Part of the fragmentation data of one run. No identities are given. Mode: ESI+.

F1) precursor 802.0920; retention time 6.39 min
STRONG [above 10% of base peak]: 195.128 / 207.070 / 309.161 / 430.009 / 431.013 / 686.778 / 702.326 / 780.576 / 787.854 / 802.087

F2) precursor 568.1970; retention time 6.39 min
STRONG [above 10% of base peak]: 207.066 / 229.048 / 265.106 / 330.140 / 359.154 / 395.075 / 421.123 / 499.324 / 568.198 | WEAK [below 10%]: 189.056

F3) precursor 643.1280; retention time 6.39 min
STRONG [above 10% of base peak]: 149.021 / 207.068 / 208.076 / 263.021 / 263.032 / 265.105 / 379.134 / 469.088 / 495.120 / 527.151

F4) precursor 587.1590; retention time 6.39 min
STRONG [above 10% of base peak]: 149.024 / 157.049 / 175.058 / 189.055 / 207.066 / 381.116 / 382.135 | WEAK [below 10%]: 158.054 / 215.089 / 382.117

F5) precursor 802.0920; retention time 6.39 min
STRONG [above 10% of base peak]: 430.009 / 459.132 / 493.176 / 494.168 / 494.382 / 511.332 / 604.756 / 762.186 / 772.297 / 793.344

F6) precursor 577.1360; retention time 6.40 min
STRONG [above 10% of base peak]: 149.022 / 179.030 / 265.108 / 265.118 / 363.105 / 385.090 / 386.082 / 461.146 / 493.176 / 555.836

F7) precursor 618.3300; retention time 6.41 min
STRONG [above 10% of base peak]: 99.083 / 114.093 / 133.085 / 149.024 / 261.106 / 265.114 / 302.200 / 371.215 / 452.705 / 502.191

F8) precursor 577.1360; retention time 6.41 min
STRONG [above 10% of base peak]: 189.057 / 207.064 / 229.053 / 265.102 / 265.112 / 311.196 / 363.110 / 493.169 / 497.209 / 531.166

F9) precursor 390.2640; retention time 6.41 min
STRONG [above 10% of base peak]: 149.024 / 161.067 / 189.057 / 204.987 / 207.109 / 212.199 / 272.139 / 297.033 / 349.156 / 349.199

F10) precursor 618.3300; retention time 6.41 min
STRONG [above 10% of base peak]: 152.118 / 207.068 / 212.122 / 265.109 / 409.159 / 447.175 / 552.411 / 573.175 / 582.306 / 601.240

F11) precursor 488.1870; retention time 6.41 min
STRONG [above 10% of base peak]: 207.066 / 265.107 | WEAK [below 10%]: 149.025 / 149.032 / 171.066 / 189.054 / 208.073 / 247.099 / 266.110 / 453.177

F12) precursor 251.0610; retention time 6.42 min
STRONG [above 10% of base peak]: 121.029 / 149.023 | WEAK [below 10%]: 93.036 / 108.050 / 121.038 / 129.069 / 145.104 / 150.029 / 193.051 / 222.130

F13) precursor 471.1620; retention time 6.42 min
STRONG [above 10% of base peak]: 149.025 / 207.066 / 265.107 / 266.115 | WEAK [below 10%]: 114.089 / 171.071 / 189.068 / 207.032 / 219.078 / 229.042

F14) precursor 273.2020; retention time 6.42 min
STRONG [above 10% of base peak]: 82.066 / 109.075 / 109.082 / 164.141 / 191.156 | WEAK [below 10%]: 117.075 / 146.066 / 149.033 / 157.095 / 192.160

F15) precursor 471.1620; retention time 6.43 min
STRONG [above 10% of base peak]: 149.024 / 171.067 / 207.061 / 207.070 / 207.081 / 265.106 / 317.134 | WEAK [below 10%]: 171.059 / 189.053 / 208.064

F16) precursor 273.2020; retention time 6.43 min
STRONG [above 10% of base peak]: 82.063 / 109.079 / 164.144 / 191.155 / 192.159 / 192.169 | WEAK [below 10%]: 117.057 / 176.076 / 212.067 / 244.213

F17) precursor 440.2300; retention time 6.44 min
STRONG [above 10% of base peak]: 138.092 / 138.099 / 149.025 / 207.063 / 210.151 / 210.160 / 259.152 / 359.206 / 362.096 / 440.237

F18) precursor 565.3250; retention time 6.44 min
STRONG [above 10% of base peak]: 144.108 / 149.023 / 193.053 / 207.061 / 209.069 / 229.127 / 263.188 / 283.138 / 388.192 / 486.274

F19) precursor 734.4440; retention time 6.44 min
STRONG [above 10% of base peak]: 89.063 / 99.050 / 133.090 / 149.028 / 177.110 / 717.440 / 717.459 / 718.413 / 718.440 / 734.448

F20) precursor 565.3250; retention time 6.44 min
STRONG [above 10% of base peak]: 121.029 / 149.026 / 207.064 / 221.127 / 341.148 / 361.250 / 367.126 / 367.141 / 376.154 / 397.320

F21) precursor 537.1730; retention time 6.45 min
STRONG [above 10% of base peak]: 149.028 / 265.108 / 323.146 / 389.269 / 433.148 / 433.163 / 434.155 / 442.701 / 507.252 / 507.271

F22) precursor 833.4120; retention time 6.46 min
STRONG [above 10% of base peak]: 833.413 | WEAK [below 10%]: 430.185 / 449.137 / 456.280 / 537.138 / 604.373 / 619.049 / 685.399 / 758.064 / 772.795

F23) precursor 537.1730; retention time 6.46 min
STRONG [above 10% of base peak]: 207.071 / 215.054 / 229.065 / 265.108 / 323.154 / 363.142 / 433.141 / 433.162 / 439.187 / 507.261

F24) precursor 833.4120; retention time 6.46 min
STRONG [above 10% of base peak]: 833.414 | WEAK [below 10%]: 238.114 / 443.258 / 497.148 / 610.249 / 635.766 / 687.184 / 773.182 / 813.415 / 815.832

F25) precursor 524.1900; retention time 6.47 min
STRONG [above 10% of base peak]: 188.082 / 232.069 / 233.070 / 261.082 / 286.116 / 286.126 / 315.132 / 316.133 | WEAK [below 10%]: 316.154 / 507.204

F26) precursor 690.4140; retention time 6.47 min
STRONG [above 10% of base peak]: 99.046 / 161.082 / 177.110 / 205.111 / 391.229 / 580.351 / 672.289 / 673.398 / 674.386 / 674.421

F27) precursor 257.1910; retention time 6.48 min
STRONG [above 10% of base peak]: 142.122 / 143.127 | WEAK [below 10%]: 105.036 / 116.037 / 128.064 / 141.070 / 141.139 / 155.079 / 155.088 / 183.114

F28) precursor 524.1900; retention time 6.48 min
STRONG [above 10% of base peak]: 188.083 / 232.070 / 261.085 / 286.118 / 287.124 / 315.131 / 315.144 | WEAK [below 10%]: 265.060 / 316.128 / 333.685

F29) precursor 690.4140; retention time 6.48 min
STRONG [above 10% of base peak]: 99.043 / 99.050 / 117.055 / 133.086 / 161.080 / 177.108 / 303.164 / 673.389 / 673.415 / 674.395

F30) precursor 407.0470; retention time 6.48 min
STRONG [above 10% of base peak]: 367.116 | WEAK [below 10%]: 171.007 / 263.172 / 265.139 / 273.136 / 279.160 / 326.149 / 326.188 / 349.201 / 364.841

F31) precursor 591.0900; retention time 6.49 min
STRONG [above 10% of base peak]: 207.066 / 229.042 / 265.107 / 385.042 / 407.208 / 417.043 / 417.060 / 475.097 / 475.112 / 573.090

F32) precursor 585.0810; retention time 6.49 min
STRONG [above 10% of base peak]: 100.118 / 207.065 / 229.053 / 234.164 / 247.088 / 349.311 / 429.327 / 526.814 / 567.216 / 576.335

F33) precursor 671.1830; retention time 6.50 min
STRONG [above 10% of base peak]: 149.024 / 179.028 / 207.069 / 210.196 / 243.036 / 244.137 / 337.152 / 393.222 / 613.149 / 665.505

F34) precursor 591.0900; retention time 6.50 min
STRONG [above 10% of base peak]: 207.064 / 208.071 / 265.107 / 340.194 / 417.043 / 455.087 / 475.091 / 475.108 / 476.094 / 556.235

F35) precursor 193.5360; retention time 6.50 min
STRONG [above 10% of base peak]: 103.029 / 120.055 / 121.029 / 135.042 / 141.075 / 149.027 / 150.024 / 165.075 / 176.065 / 178.077

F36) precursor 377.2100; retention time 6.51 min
STRONG [above 10% of base peak]: 149.029 / 178.132 / 212.159 / 225.114 / 260.166 / 296.169 / 301.210 / 305.027 / 359.141 / 377.210

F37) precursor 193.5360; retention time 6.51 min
STRONG [above 10% of base peak]: 91.052 / 107.055 / 121.030 / 135.041 / 149.019 / 149.026 / 150.029 / 152.059 / 165.068 / 178.085

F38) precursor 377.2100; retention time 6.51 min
STRONG [above 10% of base peak]: 96.054 / 149.020 / 169.043 / 185.133 / 207.065 / 297.160 / 298.194 / 336.165 / 345.773 / 377.205

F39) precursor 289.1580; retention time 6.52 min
STRONG [above 10% of base peak]: 105.034 / 105.040 / 111.047 / 147.119 / 149.020 / 155.085 / 155.092 / 157.112 / 196.145 / 214.097

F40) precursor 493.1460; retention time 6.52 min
STRONG [above 10% of base peak]: 149.023 / 207.068 / 229.058 / 229.078 / 252.156 / 265.106 / 265.122 / 315.179 / 327.136 / 381.685

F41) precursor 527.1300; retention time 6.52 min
STRONG [above 10% of base peak]: 164.147 / 207.065 / 265.102 / 265.115 / 281.101 / 303.090 / 357.193 / 390.269 / 451.111 / 509.170

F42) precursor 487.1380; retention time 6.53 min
STRONG [above 10% of base peak]: 114.092 / 149.025 / 189.060 / 205.051 / 207.066 / 297.044 / 318.776 / 355.079 / 356.083 / 371.069

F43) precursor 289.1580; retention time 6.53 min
STRONG [above 10% of base peak]: 83.089 / 105.031 / 105.036 / 105.073 / 117.075 / 119.087 / 173.058 / 179.041 / 188.080 / 221.131

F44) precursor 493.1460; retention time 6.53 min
STRONG [above 10% of base peak]: 207.065 / 229.052 / 229.064 / 265.108 / 282.245 / 453.115 / 454.137 / 463.233 / 464.219 / 476.271

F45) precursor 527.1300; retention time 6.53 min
STRONG [above 10% of base peak]: 207.071 / 207.081 / 223.063 / 265.103 / 265.115 / 266.108 / 281.096 / 306.107 / 339.270 / 399.177

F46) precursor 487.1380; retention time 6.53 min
STRONG [above 10% of base peak]: 149.024 / 189.055 / 205.045 / 205.055 / 207.063 / 223.063 / 248.726 / 297.030 / 297.043 / 371.076

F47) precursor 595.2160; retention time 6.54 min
STRONG [above 10% of base peak]: 157.052 / 207.057 / 207.071 / 215.097 / 247.105 / 265.109 / 403.177 / 432.218 / 491.243 / 577.266

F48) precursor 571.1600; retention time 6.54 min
STRONG [above 10% of base peak]: 112.113 / 207.062 / 207.072 / 299.101 / 361.432 / 378.770 / 490.816 / 499.338 / 513.139 / 514.136

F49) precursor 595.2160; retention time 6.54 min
STRONG [above 10% of base peak]: 149.026 / 207.065 / 207.077 / 265.103 / 271.071 / 479.161 / 534.237 / 537.182 / 550.222 / 578.332

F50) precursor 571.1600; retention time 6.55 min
STRONG [above 10% of base peak]: 207.077 / 229.050 / 242.145 / 265.109 / 397.058 / 449.225 / 457.238 / 513.126 / 513.145 / 553.301

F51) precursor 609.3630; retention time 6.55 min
STRONG [above 10% of base peak]: 153.076 / 207.061 / 207.076 / 265.117 / 311.242 / 332.166 / 377.200 / 390.721 / 427.024 / 428.307

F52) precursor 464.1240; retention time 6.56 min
STRONG [above 10% of base peak]: 149.024 / 207.066 / 208.067 / 209.072 / 229.052 / 230.071 / 265.108 / 266.112 / 267.114 / 284.222

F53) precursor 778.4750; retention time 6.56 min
STRONG [above 10% of base peak]: 133.086 / 184.073 / 221.143 / 249.134 / 435.261 / 550.400 / 629.377 / 761.451 / 761.484 / 778.482

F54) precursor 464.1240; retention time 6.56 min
STRONG [above 10% of base peak]: 114.095 / 149.027 / 207.065 / 229.048 / 265.118 / 266.113 / 267.111 / 268.118 / 352.993 / 406.106

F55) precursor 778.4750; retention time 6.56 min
STRONG [above 10% of base peak]: 99.047 / 113.096 / 133.085 / 177.112 / 207.064 / 479.289 / 555.315 / 761.439 / 761.468 / 778.477

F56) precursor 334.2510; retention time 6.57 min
STRONG [above 10% of base peak]: 83.086 / 149.023 / 189.061 | WEAK [below 10%]: 121.036 / 189.050 / 204.986 / 207.064 / 215.003 / 218.137 / 274.180

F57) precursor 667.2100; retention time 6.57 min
STRONG [above 10% of base peak]: 667.219 | WEAK [below 10%]: 134.098 / 208.068 / 215.097 / 400.703 / 435.124 / 461.148 / 563.174 / 593.319 / 658.987

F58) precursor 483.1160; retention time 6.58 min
STRONG [above 10% of base peak]: 125.066 / 149.021 / 149.029 / 183.112 / 207.060 / 215.060 / 228.166 / 318.197 / 402.174 / 440.232

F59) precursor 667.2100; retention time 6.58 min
STRONG [above 10% of base peak]: 150.032 / 207.066 / 229.046 / 265.122 / 435.123 / 461.137 / 519.162 / 521.275 / 654.494 / 659.751

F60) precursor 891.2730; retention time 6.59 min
STRONG [above 10% of base peak]: 453.118 / 461.141 / 462.149 | WEAK [below 10%]: 454.121

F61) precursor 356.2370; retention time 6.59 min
STRONG [above 10% of base peak]: 100.112 / 114.091 / 115.096 / 196.171 / 213.170 / 266.212 | WEAK [below 10%]: 55.056 / 166.134 / 222.060 / 267.235

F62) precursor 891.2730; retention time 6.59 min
STRONG [above 10% of base peak]: 453.116 / 461.143 / 462.144 | WEAK [below 10%]: 454.123

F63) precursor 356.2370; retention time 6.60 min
STRONG [above 10% of base peak]: 100.116 / 114.093 / 265.227 / 275.174 | WEAK [below 10%]: 96.078 / 126.090 / 143.000 / 144.088 / 161.091 / 266.213

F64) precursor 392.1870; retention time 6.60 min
STRONG [above 10% of base peak]: 100.114 / 180.141 / 189.051 / 189.057 / 193.168 / 201.169 / 207.069 / 277.149 / 293.169 / 352.171

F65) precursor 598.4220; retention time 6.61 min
STRONG [above 10% of base peak]: 114.094 / 207.068 / 266.210 / 266.221 / 284.219 / 284.236 / 397.317 / 421.218 / 467.347 / 581.434

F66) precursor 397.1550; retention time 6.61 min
STRONG [above 10% of base peak]: 112.117 / 189.144 / 270.098 / 310.262 / 315.214 / 316.147 / 316.204 / 354.207 / 354.337 / 380.174

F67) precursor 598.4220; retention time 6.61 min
STRONG [above 10% of base peak]: 250.089 / 283.240 / 397.319 / 467.358 / 489.292 / 500.134 / 522.203 / 580.422 / 580.441 / 598.424

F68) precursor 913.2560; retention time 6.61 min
STRONG [above 10% of base peak]: 475.100 / 476.102 | WEAK [below 10%]: 269.040 / 441.073 / 461.156 / 484.069 / 599.694 / 695.785 / 766.176 / 817.497

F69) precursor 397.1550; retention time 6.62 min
STRONG [above 10% of base peak]: 112.113 / 112.122 / 149.022 / 149.030 / 189.100 / 189.172 / 295.231 / 316.140 / 337.190 / 363.182

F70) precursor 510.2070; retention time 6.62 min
STRONG [above 10% of base peak]: 149.023 / 204.981 / 207.072 / 263.022 / 265.108 / 296.145 / 336.178 / 369.178 / 452.178 / 460.008

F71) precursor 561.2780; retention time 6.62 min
STRONG [above 10% of base peak]: 112.113 / 207.073 / 215.088 / 265.106 / 265.117 / 386.171 / 403.113 / 457.135 / 521.140 / 543.394

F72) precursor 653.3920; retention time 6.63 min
STRONG [above 10% of base peak]: 131.076 / 133.084 / 144.113 / 151.132 / 157.050 / 226.147 / 265.112 / 289.141 / 525.906 / 534.224

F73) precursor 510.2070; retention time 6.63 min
STRONG [above 10% of base peak]: 263.020 / 296.137 / 296.152 / 297.157 / 323.117 / 355.079 / 367.042 / 410.159 / 434.177 / 452.201

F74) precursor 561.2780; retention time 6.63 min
STRONG [above 10% of base peak]: 114.092 / 207.064 / 207.075 / 247.131 / 265.107 / 319.980 / 399.212 / 417.231 / 457.131 / 507.386

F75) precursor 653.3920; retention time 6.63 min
STRONG [above 10% of base peak]: 207.061 / 455.169 / 461.253 / 488.696 / 514.222 / 532.388 / 585.293 / 593.315 / 609.167 / 650.960

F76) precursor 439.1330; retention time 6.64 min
STRONG [above 10% of base peak]: 149.024 / 189.054 / 207.067 / 265.106 / 277.073 | WEAK [below 10%]: 99.010 / 150.029 / 215.095 / 305.102 / 335.111

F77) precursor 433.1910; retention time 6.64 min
STRONG [above 10% of base peak]: 134.103 / 191.159 / 207.068 / 227.180 / 229.045 / 257.116 / 333.171 / 347.126 / 352.130 / 433.193

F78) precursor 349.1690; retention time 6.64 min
STRONG [above 10% of base peak]: 134.077 / 149.024 / 159.080 / 204.982 / 221.032 / 221.123 / 222.146 / 267.148 / 268.158 / 309.163

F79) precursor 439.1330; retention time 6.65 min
STRONG [above 10% of base peak]: 149.020 / 149.028 / 189.054 / 207.064 / 207.077 / 247.097 / 265.106 / 265.123 / 266.121 / 277.072

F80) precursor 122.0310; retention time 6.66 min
STRONG [above 10% of base peak]: 51.022 / 77.038 / 77.045 | WEAK [below 10%]: 79.053 / 80.984 / 92.061 / 105.040 / 107.078 / 108.055 / 108.080

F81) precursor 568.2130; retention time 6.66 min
STRONG [above 10% of base peak]: 108.042 / 115.084 / 207.065 / 215.144 / 229.047 / 233.131 / 401.316 / 435.126 / 469.286 / 495.333

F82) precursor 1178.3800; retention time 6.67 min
STRONG [above 10% of base peak]: 423.085 / 799.214 / 799.718 / 799.745 / 800.216 / 988.270 / 988.784 / 989.268 / 989.775 / 1175.355

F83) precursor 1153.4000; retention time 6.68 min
STRONG [above 10% of base peak]: 791.233 / 792.236 | WEAK [below 10%]: 407.112 / 793.236

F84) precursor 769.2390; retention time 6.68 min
STRONG [above 10% of base peak]: 407.110 / 408.114 / 687.164 / 769.239 | WEAK [below 10%]: 408.137 / 523.002 / 605.081 / 605.097 / 688.164

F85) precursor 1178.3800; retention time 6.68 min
STRONG [above 10% of base peak]: 407.115 / 423.090 / 799.220 / 799.722 / 800.212 / 800.239 / 988.778 / 989.272 / 989.770 / 1175.361

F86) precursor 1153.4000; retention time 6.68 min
STRONG [above 10% of base peak]: 791.232 / 792.235 | WEAK [below 10%]: 407.113 / 769.242 / 793.239

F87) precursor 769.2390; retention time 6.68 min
STRONG [above 10% of base peak]: 407.111 / 408.117 / 687.161 / 769.240 | WEAK [below 10%]: 523.007 / 605.081 / 688.164

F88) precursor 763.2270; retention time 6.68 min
STRONG [above 10% of base peak]: 434.921 / 501.021 / 517.001 | WEAK [below 10%]: 416.909 / 418.942 / 418.963 / 435.924 / 518.009 / 583.110 / 599.079

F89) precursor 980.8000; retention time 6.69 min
STRONG [above 10% of base peak]: 407.110 / 408.110 / 980.786 | WEAK [below 10%]: 408.127 / 423.087 / 424.091 / 786.222 / 791.214 / 791.733 / 792.241

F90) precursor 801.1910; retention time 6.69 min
STRONG [above 10% of base peak]: 472.874 / 554.949 / 554.966 / 637.032 / 719.112 / 720.117 / 721.122 | WEAK [below 10%]: 619.021 / 621.052 / 710.181

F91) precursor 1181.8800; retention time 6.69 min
STRONG [above 10% of base peak]: 407.116 / 423.091 / 791.247 / 803.193 / 991.813 / 992.275 / 992.781 / 993.280 / 993.769 / 1176.364

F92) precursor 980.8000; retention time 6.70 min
STRONG [above 10% of base peak]: 407.113 / 408.115 / 791.230 / 980.800 | WEAK [below 10%]: 409.106 / 423.088 / 718.139 / 791.265 / 791.729 / 792.232

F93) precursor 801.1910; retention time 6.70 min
STRONG [above 10% of base peak]: 554.954 / 637.030 / 719.112 / 801.200 | WEAK [below 10%]: 619.037 / 637.059 / 639.032 / 720.102 / 720.130 / 721.120

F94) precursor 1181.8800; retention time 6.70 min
STRONG [above 10% of base peak]: 423.089 / 803.180 / 811.776 / 980.295 / 991.277 / 991.785 / 992.276 / 992.776 / 1175.352 / 1176.354

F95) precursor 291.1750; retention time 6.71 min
STRONG [above 10% of base peak]: 82.030 / 93.073 / 110.024 / 127.052 / 152.104 / 164.107 / 164.117 / 192.101 / 209.125 / 209.137

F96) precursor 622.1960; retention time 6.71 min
STRONG [above 10% of base peak]: 207.067 / 265.106 / 265.117 | WEAK [below 10%]: 149.022 / 157.051 / 208.068 / 266.107 / 421.145 / 439.157 / 587.179

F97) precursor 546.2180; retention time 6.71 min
STRONG [above 10% of base peak]: 149.025 / 175.061 / 207.066 / 239.110 / 279.132 / 355.081 / 413.123 | WEAK [below 10%]: 157.051 / 221.094 / 250.121

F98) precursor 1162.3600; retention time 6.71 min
STRONG [above 10% of base peak]: 407.114 / 636.024 / 718.103 / 791.213 / 791.235 / 791.741 / 792.231 / 972.806 / 973.797 / 1080.252

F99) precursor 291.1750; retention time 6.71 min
STRONG [above 10% of base peak]: 82.029 / 127.051 / 131.053 / 134.100 / 152.110 / 164.105 / 164.113 / 165.110 / 209.126 / 209.137

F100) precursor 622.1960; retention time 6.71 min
STRONG [above 10% of base peak]: 149.027 / 207.065 / 265.107 / 587.185 | WEAK [below 10%]: 149.019 / 157.053 / 208.068 / 266.112 / 381.130 / 421.147

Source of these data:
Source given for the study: cover crops
Preparation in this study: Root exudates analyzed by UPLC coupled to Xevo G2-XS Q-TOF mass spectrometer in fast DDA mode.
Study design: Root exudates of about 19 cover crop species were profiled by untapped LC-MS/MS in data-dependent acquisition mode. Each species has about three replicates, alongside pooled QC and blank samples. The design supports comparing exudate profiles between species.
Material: root exudate
Study: CoverCrop RootExudates LCMS/MS DDA
